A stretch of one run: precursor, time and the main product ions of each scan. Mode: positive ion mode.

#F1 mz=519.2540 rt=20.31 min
102.062  7% | 120.081  100% | 121.086  13% | 143.080  26% | 160.042  16% | 167.082  6% | 195.076  8% | 213.092  7% | 241.078  8% | 279.171  24%

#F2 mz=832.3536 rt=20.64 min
132.098  7% | 160.974  6% | 187.116  7% | 203.101  6% | 229.153  100% | 230.159  26% | 231.151  8% | 328.222  10% | 359.121  6% | 426.157  6%

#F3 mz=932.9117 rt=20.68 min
245.184  13% | 280.165  8% | 298.178  7% | 429.269  100% | 430.275  22% | 431.269  16% | 516.305  46% | 582.253  8% | 583.263  8% | 796.340  7%

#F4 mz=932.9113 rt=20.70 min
245.186  18% | 332.214  11% | 429.270  100% | 430.272  25% | 431.269  8% | 453.205  7% | 516.307  46% | 517.308  16% | 518.297  7% | 582.257  14%

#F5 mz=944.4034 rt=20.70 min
167.080  9% | 245.183  32% | 340.170  12% | 429.271  100% | 430.273  20% | 516.301  44% | 517.301  12% | 582.241  9% | 583.260  12% | 645.337  10%

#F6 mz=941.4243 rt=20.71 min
245.186  23% | 339.166  14% | 429.272  100% | 430.281  19% | 431.273  16% | 441.303  22% | 516.301  57% | 517.313  29% | 582.245  16% | 797.369  13%

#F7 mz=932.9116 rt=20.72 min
245.184  11% | 332.223  8% | 411.257  6% | 429.270  100% | 430.275  20% | 516.301  33% | 517.312  9% | 582.249  8% | 796.350  9% | 797.353  6%

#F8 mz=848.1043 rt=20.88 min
136.078  8% | 143.084  7% | 193.133  7% | 226.950  7% | 229.155  100% | 230.157  33% | 231.162  14% | 260.104  10% | 405.190  7% | 437.249  8%

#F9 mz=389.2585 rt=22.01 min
116.048  38% | 166.076  31% | 192.068  38% | 201.048  100% | 203.044  58% | 251.112  30% | 261.169  32% | 272.237  30% | 331.336  30% | 387.237  39%

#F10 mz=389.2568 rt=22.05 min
121.101  14% | 149.025  16% | 166.075  32% | 181.090  14% | 201.047  100% | 203.044  27% | 224.084  14% | 345.057  15% | 378.353  14% | 387.229  14%

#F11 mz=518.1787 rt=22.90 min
115.050  7% | 143.082  100% | 144.084  15% | 160.043  16%

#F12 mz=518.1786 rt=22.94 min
115.050  9% | 143.082  100% | 144.086  12% | 160.043  15% | 174.057  4%

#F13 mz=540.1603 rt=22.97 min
143.083  8% | 165.064  50% | 166.070  9% | 182.023  100% | 183.030  8% | 196.038  11% | 239.042  31% | 240.050  8% | 398.076  49% | 399.083  9%

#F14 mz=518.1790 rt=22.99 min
81.117  5% | 143.082  100% | 144.085  11% | 160.042  12% | 162.038  6% | 184.075  5% | 244.269  6%

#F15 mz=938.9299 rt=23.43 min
231.169  31% | 310.210  15% | 311.208  6% | 363.940  6% | 441.306  100% | 442.312  23% | 444.315  7% | 560.849  7% | 584.215  6% | 698.243  6%

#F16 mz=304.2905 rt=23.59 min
93.964  10% | 118.086  17% | 166.944  9% | 171.017  7% | 205.088  7% | 235.026  9% | 256.263  100% | 257.265  28% | 286.271  12% | 287.279  9%

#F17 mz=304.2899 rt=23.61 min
95.087  5% | 104.072  6% | 107.086  5% | 118.086  9% | 122.083  13% | 151.079  6% | 193.000  5% | 228.102  6% | 256.263  100% | 257.270  22%

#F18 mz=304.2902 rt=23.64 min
118.087  16% | 122.082  10% | 241.216  5% | 242.246  10% | 256.263  100% | 257.266  26% | 286.273  5% | 287.279  6% | 304.289  5%

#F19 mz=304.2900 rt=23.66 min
102.052  6% | 104.071  5% | 106.086  5% | 118.087  19% | 122.080  10% | 241.213  4% | 256.263  100% | 257.266  31% | 286.274  7% | 287.276  8%

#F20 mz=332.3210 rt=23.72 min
102.094  8% | 102.116  7% | 146.119  8% | 147.122  8% | 205.051  8% | 270.278  100% | 271.284  11% | 314.298  8% | 315.307  7% | 332.317  19%

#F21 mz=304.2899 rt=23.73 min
88.074  4% | 118.086  22% | 122.080  12% | 241.213  6% | 256.263  100% | 257.268  25%

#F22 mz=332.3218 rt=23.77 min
96.903  7% | 102.091  16% | 146.120  8% | 168.955  7% | 188.923  8% | 226.254  12% | 244.268  7% | 270.278  100% | 271.284  21% | 314.304  12%

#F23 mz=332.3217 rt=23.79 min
93.070  7% | 102.092  22% | 103.094  6% | 130.085  7% | 146.111  6% | 268.846  8% | 270.279  100% | 271.077  8% | 271.285  37% | 314.305  11%

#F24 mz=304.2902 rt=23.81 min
118.086  17% | 122.082  8% | 242.251  7% | 256.263  100% | 257.267  22% | 286.273  5%

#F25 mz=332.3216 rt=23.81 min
102.091  33% | 114.093  9% | 149.060  8% | 179.043  8% | 226.253  8% | 267.943  7% | 270.278  100% | 271.282  21% | 314.307  27% | 315.310  9%

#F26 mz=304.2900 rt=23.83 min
88.075  4% | 118.087  13% | 122.081  4% | 256.264  100% | 257.268  21% | 286.275  6%

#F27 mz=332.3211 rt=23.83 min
88.077  6% | 102.092  14% | 146.118  6% | 150.112  5% | 226.254  4% | 270.278  100% | 271.282  26% | 272.280  5%

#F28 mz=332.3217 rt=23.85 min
102.093  15% | 146.117  7% | 150.113  8% | 226.249  10% | 270.278  100% | 271.281  23% | 314.301  9%

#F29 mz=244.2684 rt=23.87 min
110.102  9% | 113.059  8% | 138.126  7% | 168.063  9% | 171.172  8% | 173.082  10% | 181.156  12% | 184.204  9% | 226.252  100% | 227.256  24%

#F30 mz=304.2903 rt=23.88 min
118.087  12% | 122.081  10% | 256.264  100% | 257.266  15%

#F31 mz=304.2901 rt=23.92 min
118.086  12% | 122.080  8% | 256.263  100% | 257.266  19% | 286.273  6%

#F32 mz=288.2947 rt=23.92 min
100.076  61% | 102.092  30% | 106.088  100% | 137.006  30% | 226.250  30% | 244.260  36% | 245.265  44% | 268.265  62% | 269.259  25% | 270.280  49%

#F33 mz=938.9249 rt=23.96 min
183.145  5% | 211.144  11% | 226.950  8% | 231.168  13% | 310.217  10% | 441.305  100% | 442.314  28% | 464.787  6% | 540.374  5% | 654.322  5%

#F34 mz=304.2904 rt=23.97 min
118.085  12% | 122.082  9% | 256.263  100% | 257.266  20%

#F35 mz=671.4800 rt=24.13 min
129.103  100% | 130.107  10% | 144.018  9% | 186.123  58% | 187.128  21% | 261.137  10% | 453.348  11% | 548.418  16% | 566.428  19% | 671.475  28%

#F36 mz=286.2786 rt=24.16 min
100.075  49% | 102.092  5% | 104.074  6% | 106.087  13% | 107.085  5% | 111.855  6% | 118.091  10% | 244.255  6% | 268.263  100% | 269.266  30%

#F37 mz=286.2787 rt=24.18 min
99.900  4% | 100.076  55% | 104.074  8% | 105.032  5% | 117.908  5% | 174.995  7% | 242.248  4% | 245.149  4% | 268.265  100% | 269.268  14%

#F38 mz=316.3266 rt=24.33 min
98.138  8% | 106.086  100% | 122.061  8% | 145.106  9% | 149.059  10% | 156.177  10% | 187.018  8% | 241.097  8% | 270.275  9% | 298.356  9%

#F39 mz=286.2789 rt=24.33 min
100.076  18% | 106.085  9% | 118.085  9% | 122.103  9% | 125.873  7% | 137.010  7% | 137.093  8% | 151.120  8% | 268.265  100% | 269.268  15%

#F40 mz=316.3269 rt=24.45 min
102.092  11% | 106.087  100% | 107.089  14% | 148.037  5% | 155.083  5% | 208.918  5% | 211.148  6% | 212.201  5% | 254.291  5% | 298.312  5%

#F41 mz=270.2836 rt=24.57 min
87.052  65% | 88.074  54% | 102.092  100% | 129.105  54% | 135.004  76% | 212.120  70% | 227.262  59% | 228.002  57% | 250.076  65% | 268.262  57%

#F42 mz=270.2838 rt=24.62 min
102.093  100% | 109.065  78% | 117.079  78% | 129.074  81% | 137.100  78% | 137.130  93% | 143.084  78% | 169.108  85% | 182.100  85% | 226.163  85%

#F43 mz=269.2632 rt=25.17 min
87.053  31% | 91.050  27% | 112.114  27% | 122.103  32% | 129.981  30% | 135.009  31% | 158.189  100% | 159.194  29% | 187.938  30% | 202.871  30%

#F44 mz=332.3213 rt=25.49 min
104.072  7% | 114.139  7% | 116.074  7% | 118.086  12% | 121.097  8% | 122.080  23% | 256.254  8% | 284.294  100% | 285.298  22% | 314.307  11%

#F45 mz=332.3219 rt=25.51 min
88.074  13% | 118.086  16% | 122.081  18% | 203.108  10% | 269.248  17% | 270.282  9% | 284.294  100% | 285.296  21% | 296.292  8% | 314.304  10%

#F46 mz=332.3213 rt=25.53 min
88.074  13% | 118.086  35% | 119.089  9% | 122.080  21% | 197.199  6% | 205.082  6% | 269.251  9% | 270.279  9% | 284.294  100% | 285.294  28%

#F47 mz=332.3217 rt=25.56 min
88.076  7% | 106.085  5% | 118.086  30% | 122.082  26% | 125.002  5% | 169.082  5% | 269.276  5% | 284.294  100% | 285.297  28% | 314.305  7%

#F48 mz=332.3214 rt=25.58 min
88.075  13% | 97.100  7% | 118.086  34% | 119.089  10% | 122.081  18% | 269.247  7% | 284.294  100% | 285.296  45% | 286.309  9% | 314.306  12%

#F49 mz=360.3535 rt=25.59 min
102.092  16% | 132.102  9% | 146.120  6% | 150.114  9% | 170.128  8% | 173.095  7% | 193.127  7% | 224.140  8% | 298.309  100% | 299.316  24%

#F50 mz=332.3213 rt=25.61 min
88.076  6% | 118.088  15% | 122.082  13% | 185.929  6% | 253.271  7% | 269.251  6% | 284.294  100% | 284.338  7% | 285.299  20% | 314.302  9%

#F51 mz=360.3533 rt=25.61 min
102.091  8% | 150.107  6% | 254.290  5% | 298.310  100% | 299.315  15% | 300.328  4% | 342.338  14%

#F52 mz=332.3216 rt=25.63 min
105.075  5% | 118.085  22% | 119.089  6% | 122.083  8% | 254.284  5% | 270.277  5% | 284.294  100% | 285.298  33% | 286.297  13% | 314.307  7%

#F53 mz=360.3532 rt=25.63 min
102.092  18% | 109.100  4% | 150.116  4% | 254.289  4% | 298.310  100% | 299.312  28% | 300.313  6% | 342.336  7% | 343.330  6%

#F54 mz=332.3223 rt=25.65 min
118.087  15% | 119.089  7% | 122.081  10% | 270.279  5% | 284.294  100% | 285.298  15% | 286.302  5% | 314.304  9% | 332.317  12%

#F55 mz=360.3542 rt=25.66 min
102.092  8% | 115.050  6% | 144.109  5% | 150.115  5% | 296.683  5% | 297.810  6% | 298.310  100% | 299.313  30% | 318.291  5% | 342.340  10%

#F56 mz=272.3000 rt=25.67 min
91.044  8% | 100.077  9% | 100.117  7% | 179.067  7% | 185.095  7% | 229.271  9% | 254.284  100% | 255.284  26% | 256.296  14% | 264.117  8%

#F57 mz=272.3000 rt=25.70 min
109.099  10% | 114.105  5% | 158.014  7% | 163.100  6% | 176.906  6% | 216.135  6% | 254.015  6% | 254.286  48% | 255.289  16% | 272.297  100%

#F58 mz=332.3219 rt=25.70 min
104.072  4% | 118.085  19% | 122.080  12% | 270.277  5% | 284.294  100% | 285.298  34% | 314.302  12%

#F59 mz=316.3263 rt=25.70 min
100.076  22% | 106.088  100% | 149.063  30% | 254.285  22% | 255.287  32% | 272.295  22% | 296.297  33% | 297.299  40% | 298.311  78% | 299.306  20%

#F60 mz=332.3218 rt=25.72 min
118.086  13% | 122.082  7% | 269.246  4% | 284.294  100% | 285.298  21% | 314.306  6%

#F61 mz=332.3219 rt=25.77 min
118.087  15% | 122.081  10% | 284.294  100% | 285.297  17% | 286.302  4%

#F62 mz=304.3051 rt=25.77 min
91.055  69% | 92.057  9% | 111.080  8% | 133.057  7% | 175.080  7% | 212.238  100% | 213.245  15% | 254.286  14% | 255.290  11% | 291.137  7%

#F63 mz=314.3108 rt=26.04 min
100.075  22% | 104.070  5% | 118.088  9% | 171.105  6% | 192.170  6% | 229.103  6% | 266.150  5% | 296.235  9% | 296.294  100% | 297.297  34%

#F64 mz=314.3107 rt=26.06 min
100.076  44% | 106.084  10% | 107.087  10% | 118.087  9% | 119.088  10% | 245.890  6% | 282.277  7% | 296.294  100% | 297.296  38% | 298.308  8%

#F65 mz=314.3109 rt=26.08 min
100.076  39% | 106.085  7% | 118.088  6% | 236.018  4% | 254.291  6% | 266.285  6% | 296.295  100% | 297.299  33% | 298.310  5%

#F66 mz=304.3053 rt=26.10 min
83.017  7% | 90.931  6% | 91.054  59% | 92.057  10% | 145.089  7% | 147.076  6% | 177.072  6% | 209.128  7% | 212.236  100% | 213.240  20%

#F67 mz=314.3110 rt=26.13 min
100.075  47% | 106.088  11% | 118.088  14% | 268.300  5% | 296.294  100% | 297.297  20% | 298.305  5%

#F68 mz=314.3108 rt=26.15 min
100.075  19% | 118.084  10% | 146.055  7% | 215.061  8% | 232.731  8% | 272.295  13% | 296.070  9% | 296.293  100% | 297.296  36% | 298.305  13%

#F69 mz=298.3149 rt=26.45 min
102.094  65% | 102.110  65% | 105.034  83% | 124.969  65% | 130.085  72% | 147.066  72% | 177.997  79% | 196.993  69% | 254.770  69% | 271.005  100%

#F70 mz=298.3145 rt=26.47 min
109.107  6% | 135.084  6% | 156.175  5% | 158.190  21% | 186.222  16% | 197.074  5% | 216.039  5% | 254.294  5% | 267.004  5% | 298.310  100%

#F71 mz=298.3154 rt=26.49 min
105.032  52% | 123.096  57% | 158.190  100% | 167.085  57% | 173.129  48% | 186.219  89% | 215.986  52% | 235.164  52% | 284.024  50% | 296.299  59%

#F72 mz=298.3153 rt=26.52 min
88.075  96% | 102.090  83% | 105.071  87% | 163.085  92% | 182.965  92% | 197.931  96% | 245.999  87% | 253.917  92% | 266.822  100% | 296.303  92%

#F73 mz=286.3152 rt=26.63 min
97.103  10% | 110.999  5% | 115.965  5% | 211.007  5% | 217.086  5% | 221.958  5% | 228.138  6% | 262.965  5% | 268.299  100% | 269.303  36%

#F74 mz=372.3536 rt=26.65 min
102.091  10% | 120.915  8% | 129.091  100% | 130.093  10% | 206.009  7% | 265.272  12% | 270.278  75% | 271.281  24% | 272.289  19% | 284.124  8%

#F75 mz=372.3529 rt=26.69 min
76.096  5% | 102.091  4% | 129.091  100% | 130.097  9% | 135.120  5% | 185.068  5% | 227.260  4% | 270.279  78% | 271.282  27% | 288.291  19%

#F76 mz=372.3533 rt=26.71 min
102.089  11% | 129.092  100% | 130.094  11% | 258.043  6% | 270.280  90% | 271.283  17% | 288.295  7% | 289.291  5% | 321.192  4%

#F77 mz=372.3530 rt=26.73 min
99.938  6% | 102.096  6% | 129.091  100% | 130.094  13% | 131.096  8% | 162.973  6% | 188.118  7% | 252.146  8% | 270.280  92% | 271.282  18%

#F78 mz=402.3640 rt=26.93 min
102.091  6% | 107.087  5% | 123.118  4% | 184.073  9% | 283.263  100% | 284.265  22% | 285.266  14%

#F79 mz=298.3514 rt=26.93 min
131.972  8% | 158.190  45% | 159.194  15% | 160.145  10% | 184.213  12% | 186.223  44% | 187.222  8% | 256.289  10% | 270.275  8% | 298.348  100%

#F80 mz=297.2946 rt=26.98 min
109.097  23% | 156.178  25% | 158.189  93% | 163.995  22% | 186.221  100% | 189.895  24% | 244.993  27% | 254.282  32% | 270.285  23% | 279.083  25%

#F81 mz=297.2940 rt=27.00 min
91.061  18% | 103.052  16% | 113.069  15% | 158.189  49% | 159.190  17% | 160.009  17% | 183.080  16% | 186.222  100% | 218.891  18% | 254.285  38%

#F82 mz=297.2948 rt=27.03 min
107.079  25% | 123.043  23% | 130.067  25% | 158.190  78% | 184.209  39% | 186.220  100% | 254.283  26% | 258.966  26% | 266.218  30% | 268.269  23%

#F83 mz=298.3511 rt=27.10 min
107.085  14% | 137.061  14% | 153.991  14% | 158.189  62% | 159.195  21% | 184.203  40% | 186.222  100% | 199.029  14% | 237.113  16% | 254.290  30%

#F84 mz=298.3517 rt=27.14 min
105.064  7% | 158.190  100% | 159.191  12% | 173.134  5% | 183.110  5% | 184.203  12% | 186.221  69% | 187.226  11% | 195.175  5% | 209.013  5%

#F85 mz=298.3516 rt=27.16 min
111.145  6% | 156.178  15% | 158.190  85% | 158.910  6% | 159.192  19% | 182.025  7% | 184.207  9% | 185.208  6% | 186.221  100% | 260.880  7%

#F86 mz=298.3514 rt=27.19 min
156.176  29% | 158.190  84% | 184.887  8% | 185.211  10% | 186.073  10% | 186.221  100% | 186.991  9% | 194.015  8% | 229.018  9% | 235.091  10%

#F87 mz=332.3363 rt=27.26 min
91.054  53% | 92.058  6% | 118.942  7% | 119.085  20% | 155.014  6% | 187.080  6% | 240.267  100% | 241.271  24% | 284.294  9% | 332.332  23%

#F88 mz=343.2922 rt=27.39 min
107.050  23% | 124.999  19% | 128.068  15% | 146.111  15% | 184.074  100% | 187.227  16% | 240.235  23% | 264.267  32% | 265.272  16% | 326.339  18%

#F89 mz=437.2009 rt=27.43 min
113.133  9% | 125.000  8% | 148.989  8% | 181.031  11% | 211.111  9% | 221.047  9% | 242.221  16% | 281.256  10% | 303.117  9% | 437.195  100%

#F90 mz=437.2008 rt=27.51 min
173.027  8% | 184.073  8% | 203.043  8% | 233.092  8% | 240.129  9% | 242.217  9% | 261.060  9% | 267.157  8% | 296.861  8% | 437.196  100%

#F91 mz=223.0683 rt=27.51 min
151.025  17% | 155.976  12% | 169.034  16% | 189.023  16% | 191.001  75% | 192.004  33% | 207.033  31% | 209.013  100% | 210.012  23% | 211.006  13%

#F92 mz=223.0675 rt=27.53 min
133.013  15% | 178.967  8% | 180.975  8% | 189.023  9% | 191.001  39% | 192.003  7% | 207.030  26% | 208.034  8% | 209.012  100% | 210.011  28%

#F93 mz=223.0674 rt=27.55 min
151.024  9% | 162.970  7% | 169.034  9% | 180.977  8% | 191.001  53% | 192.000  19% | 207.033  22% | 208.030  15% | 209.011  100% | 210.013  15%

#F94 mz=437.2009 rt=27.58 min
119.955  46% | 123.116  54% | 133.029  52% | 146.984  59% | 181.082  46% | 239.159  52% | 241.219  54% | 298.119  50% | 303.119  100% | 381.394  48%

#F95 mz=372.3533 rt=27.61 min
95.085  6% | 268.263  24% | 269.267  5% | 283.263  100% | 284.265  14% | 310.311  7%

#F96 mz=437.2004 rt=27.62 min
136.090  68% | 161.130  59% | 171.048  61% | 231.093  59% | 259.101  56% | 285.234  59% | 298.239  56% | 303.120  100% | 335.118  63% | 352.319  59%

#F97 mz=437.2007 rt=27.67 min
157.065  48% | 228.047  55% | 231.165  52% | 231.861  60% | 272.043  52% | 303.122  100% | 357.160  50% | 372.221  48% | 409.979  48% | 435.283  67%

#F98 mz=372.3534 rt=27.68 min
211.206  4% | 268.264  40% | 269.270  8% | 283.264  100% | 284.264  18% | 370.286  5%

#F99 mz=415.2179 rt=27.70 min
110.862  9% | 119.085  100% | 133.065  15% | 135.079  19% | 163.148  8% | 245.027  8% | 267.128  21% | 297.282  28% | 324.329  28% | 325.327  22%

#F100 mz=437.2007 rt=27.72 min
135.087  63% | 165.135  69% | 219.987  77% | 265.281  60% | 293.077  69% | 303.119  100% | 304.129  66% | 339.276  63% | 349.221  66% | 376.310  60%

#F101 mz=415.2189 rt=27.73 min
103.057  9% | 107.085  20% | 119.085  100% | 120.088  18% | 135.080  14% | 163.114  10% | 297.285  16% | 323.184  10% | 324.327  33% | 325.329  24%

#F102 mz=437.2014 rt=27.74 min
133.068  6% | 153.052  6% | 158.995  8% | 160.994  7% | 193.050  6% | 208.071  7% | 221.215  7% | 242.225  7% | 303.119  23% | 437.195  100%

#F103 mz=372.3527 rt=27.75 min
95.084  4% | 268.263  20% | 269.266  5% | 283.263  100% | 284.267  24%

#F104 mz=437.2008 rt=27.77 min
119.084  24% | 163.107  26% | 168.024  29% | 184.077  30% | 185.020  28% | 195.102  26% | 207.129  24% | 268.083  27% | 303.121  100% | 304.117  28%

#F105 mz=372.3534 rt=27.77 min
268.264  25% | 269.263  5% | 283.263  100% | 284.267  19% | 285.268  6%

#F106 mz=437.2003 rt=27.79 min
115.074  59% | 147.117  61% | 176.980  61% | 195.939  59% | 203.040  63% | 205.014  56% | 217.060  54% | 222.963  54% | 303.125  100% | 406.071  61%

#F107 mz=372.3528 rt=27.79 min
268.262  23% | 283.262  100% | 284.266  23% | 285.276  6%

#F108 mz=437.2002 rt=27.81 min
160.004  92% | 169.046  100% | 174.907  81% | 175.070  81% | 185.020  85% | 221.035  81% | 303.122  100% | 418.468  85% | 429.109  88% | 434.235  92%

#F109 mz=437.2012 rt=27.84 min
123.049  41% | 132.004  47% | 132.993  47% | 155.014  55% | 169.968  47% | 217.109  47% | 272.982  49% | 284.020  47% | 303.121  100% | 312.676  53%

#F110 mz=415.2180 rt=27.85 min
107.084  16% | 119.086  100% | 120.089  17% | 133.064  11% | 135.079  12% | 267.123  13% | 297.281  33% | 298.278  11% | 323.184  9% | 324.326  16%

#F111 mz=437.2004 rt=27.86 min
114.091  44% | 155.007  39% | 171.998  40% | 184.073  39% | 191.110  47% | 194.093  42% | 201.093  39% | 219.032  40% | 238.038  46% | 303.118  100%

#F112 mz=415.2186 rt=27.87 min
91.056  11% | 107.084  16% | 119.086  100% | 120.090  11% | 121.099  6% | 135.081  13% | 267.121  9% | 297.277  22% | 324.327  7% | 325.330  6%

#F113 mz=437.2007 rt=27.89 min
134.070  29% | 145.017  27% | 199.010  29% | 218.224  27% | 241.214  30% | 242.219  31% | 243.089  30% | 289.078  31% | 303.118  100% | 320.857  31%

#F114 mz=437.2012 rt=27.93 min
126.098  35% | 133.029  32% | 157.093  32% | 159.078  35% | 171.035  32% | 187.974  32% | 236.917  32% | 239.999  38% | 243.092  36% | 303.119  100%

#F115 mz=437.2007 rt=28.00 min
184.074  44% | 205.199  24% | 301.213  24% | 303.116  100% | 304.123  39% | 365.113  27% | 391.135  24% | 402.964  26% | 410.237  32% | 434.312  24%

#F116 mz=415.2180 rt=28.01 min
107.086  10% | 117.069  7% | 118.075  6% | 118.951  5% | 119.086  100% | 120.089  14% | 135.082  12% | 219.171  5% | 297.279  30% | 298.281  12%

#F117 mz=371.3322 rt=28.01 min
99.121  5% | 211.206  14% | 243.133  4% | 264.271  5% | 268.264  100% | 269.269  11% | 283.265  13%

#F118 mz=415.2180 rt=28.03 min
119.086  100% | 120.088  13% | 135.080  15% | 150.939  4% | 223.025  5% | 267.122  10% | 283.262  6% | 297.279  31% | 298.281  9% | 323.179  6%

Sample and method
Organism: Homo sapiens
MS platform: maXis
Method: maXis instrument, HPLC
Material: sputum
Clinical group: cystic fibrosis
Dataset: CF sputum HPLC CF v non-CF maxis
